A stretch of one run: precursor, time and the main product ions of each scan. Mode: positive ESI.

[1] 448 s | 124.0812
(123.056 12), (123.095 54), (124.035 15), (124.090 100)

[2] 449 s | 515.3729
(83.087 84), (107.071 70), (127.074 76), (133.085 81), (153.128 62), (199.096 57),
(203.181 62), (214.921 67), (219.141 45), (224.240 87), (257.208 88), (288.199 63),
(295.221 50), (309.278 62), (310.279 66), (313.883 90), (371.204 60), (384.472 65),
(393.309 44), (409.281 63), (453.319 55), (465.265 50), (475.193 66), (479.250 57),
(487.823 72), (495.281 56), (495.405 56), (512.355 50), (512.417 60), (512.962 79),
(513.214 100), (513.355 52)

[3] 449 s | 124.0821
(123.092 18), (123.150 1), (124.087 100), (124.112 6)

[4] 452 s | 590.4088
(81.068 17), (87.045 18), (99.077 16), (101.096 37), (115.074 48), (117.087 45),
(139.108 20), (157.121 26), (173.118 24), (175.132 100), (204.149 35), (215.158 14),
(231.157 17), (233.174 92), (235.798 24), (251.178 14), (262.194 34), (289.196 16),
(291.214 36), (295.810 20), (307.200 13), (349.283 13), (366.260 23), (367.277 32),
(368.283 17), (425.325 30), (465.345 20), (471.172 13), (483.327 14), (483.445 13),
(501.361 19), (549.084 17), (581.891 19), (583.447 13), (587.359 16), (588.414 15)

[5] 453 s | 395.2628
(153.089 88), (155.103 55), (179.002 94), (179.948 18), (209.151 55), (235.051 75),
(263.079 100), (289.090 72), (311.298 52), (317.180 66), (329.039 64), (329.356 21),
(351.948 93), (352.729 74), (375.192 58), (393.303 46)

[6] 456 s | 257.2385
(89.060 56), (95.086 97), (97.101 56), (101.061 53), (103.076 100), (111.074 62),
(117.090 45), (167.139 33), (178.170 49), (233.900 89)

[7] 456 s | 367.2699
(125.140 17), (159.044 62), (160.984 90), (172.114 62), (183.135 54), (188.144 68),
(232.044 100), (262.078 17), (314.226 85), (330.205 56), (349.222 83), (349.326 88),
(364.191 66), (365.226 50)

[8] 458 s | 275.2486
(117.083 12), (219.211 9), (228.096 12), (239.091 18), (257.059 8), (257.246 100),
(257.278 12), (258.251 22)

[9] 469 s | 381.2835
(113.138 16), (115.072 85), (149.129 22), (162.908 78), (237.047 46), (247.076 44),
(277.039 16), (281.764 10), (296.181 71), (317.209 16), (347.238 54), (361.269 50),
(363.305 100), (379.304 63)

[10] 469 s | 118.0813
(118.085 100), (118.136 15)

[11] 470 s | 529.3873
(99.078 94), (117.085 65), (125.094 32), (133.083 24), (137.867 30), (157.115 30),
(159.104 30), (175.145 28), (215.161 24), (223.873 33), (227.125 23), (233.168 26),
(234.172 30), (240.125 25), (242.247 21), (245.140 100), (277.064 19), (297.259 30),
(309.222 20), (325.212 29), (326.257 21), (339.286 80), (366.864 26), (388.983 28),
(413.254 34), (443.360 18), (467.347 27), (493.355 22), (498.478 28), (508.321 24),
(509.383 25), (510.459 55), (527.100 23), (527.201 18), (527.246 21), (527.397 66)

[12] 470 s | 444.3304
(177.137 69), (249.258 49), (250.185 82), (258.195 67), (263.098 18), (341.280 42),
(349.186 100), (365.229 74), (369.314 15), (442.313 35), (442.367 29)

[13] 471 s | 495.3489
(115.112 17), (151.075 100), (177.130 25), (223.102 86), (249.080 18), (325.321 92),
(354.273 59), (359.264 31), (381.297 65), (391.340 92), (395.291 46), (407.288 56),
(427.236 21), (431.959 61), (477.376 58), (481.392 70), (492.344 56), (493.341 72)

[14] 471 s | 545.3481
(97.062 12), (99.040 11), (101.094 20), (109.070 17), (117.090 10), (134.103 13),
(157.123 50), (175.178 15), (176.151 8), (177.091 15), (206.134 12), (245.136 11),
(255.161 8), (270.037 10), (287.225 10), (309.853 8), (335.064 15), (347.259 8),
(429.273 8), (429.310 15), (481.346 9), (497.349 8), (506.266 7), (524.340 21),
(532.345 8), (542.352 10), (542.898 18), (543.387 100)

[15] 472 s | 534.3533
(81.031 23), (81.069 19), (99.081 72), (109.100 21), (117.090 98), (118.085 31),
(157.120 100), (175.132 72), (191.173 28), (206.137 58), (215.164 21), (233.190 20),
(236.215 19), (255.169 23), (261.153 20), (262.212 23), (282.281 15), (289.200 22),
(291.219 72), (314.229 18), (349.265 35), (353.235 26), (360.244 31), (429.282 16),
(429.346 17), (430.276 16), (455.356 28), (455.437 17), (470.311 18), (484.355 23),
(527.352 24), (528.351 24), (531.356 33), (531.422 19), (531.849 18), (532.421 18)

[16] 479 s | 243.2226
(83.045 48), (103.073 82), (215.143 94), (221.152 100)

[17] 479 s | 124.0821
(85.097 74), (107.060 100)

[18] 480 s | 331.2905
(93.041 48), (111.119 47), (113.024 58), (117.071 100), (141.181 34), (147.084 37),
(158.959 41), (167.024 35), (177.069 11), (183.125 25), (303.866 41), (306.865 45),
(313.296 56), (329.055 24), (329.273 54)

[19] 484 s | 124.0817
(123.054 3), (123.090 13), (124.035 5), (124.086 100), (124.123 3)

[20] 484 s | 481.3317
(143.106 82), (160.912 85), (227.122 100), (265.250 87), (333.298 64), (376.964 46),
(377.284 42), (400.331 64), (425.333 82), (460.489 26), (460.995 37), (461.329 23),
(462.549 54), (465.355 51), (471.272 64), (478.347 93), (479.259 51)

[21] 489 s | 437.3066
(184.895 100), (268.154 79), (296.229 68), (336.778 46), (381.355 63), (388.436 23),
(399.247 79)

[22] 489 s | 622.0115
(89.057 55), (101.096 52), (117.090 100), (133.084 71), (167.176 45), (215.163 58),
(233.147 65), (239.043 40), (251.195 76), (269.931 84), (279.188 38), (295.234 44),
(309.288 83), (310.278 37), (311.170 47), (311.911 43), (319.223 43), (329.962 55),
(373.961 41), (374.716 41), (381.394 40), (384.236 34), (395.967 42), (411.977 46),
(427.987 35), (429.279 38), (456.003 44), (457.971 41), (496.989 55), (539.998 40),
(546.719 55), (608.057 40), (620.465 53)

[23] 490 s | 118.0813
(108.515 21), (118.085 100)

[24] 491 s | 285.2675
(93.070 87), (151.107 74), (159.143 100), (194.867 42), (271.020 23), (279.917 62)

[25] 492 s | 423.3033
(109.107 99), (145.011 54), (158.955 12), (173.010 77), (174.997 87), (191.015 52),
(201.047 63), (243.096 100), (244.840 27), (360.204 89), (375.834 56), (376.816 40),
(377.223 38), (377.276 53), (395.229 53), (397.224 18), (400.239 68), (402.236 58),
(408.341 34), (421.293 55), (421.334 87)

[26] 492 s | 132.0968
(86.097 100), (115.964 34), (132.100 48)

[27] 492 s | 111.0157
(89.001 100), (100.010 58)

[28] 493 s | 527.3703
(148.875 16), (169.007 16), (173.153 74), (191.899 75), (252.162 100), (258.959 55),
(273.108 82), (314.279 66), (327.108 59), (334.887 99), (341.306 64), (343.783 70),
(389.322 55), (406.825 18), (459.187 62), (480.751 45), (485.781 45), (507.369 85),
(523.629 32), (525.242 42), (525.410 64)

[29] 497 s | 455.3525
(137.131 95), (202.164 48), (355.361 97), (371.201 100), (388.034 21), (437.365 54),
(440.083 62), (452.329 23)

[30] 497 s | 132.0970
(116.913 100)

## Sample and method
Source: Homo sapiens
Mass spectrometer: maXis
Extract: ethanol-water 1:1
Clinical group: healthy
Method: C18 reverse phase, ESI positive, maXis
Material: facial skin swab
Study: Shiseido skin samples
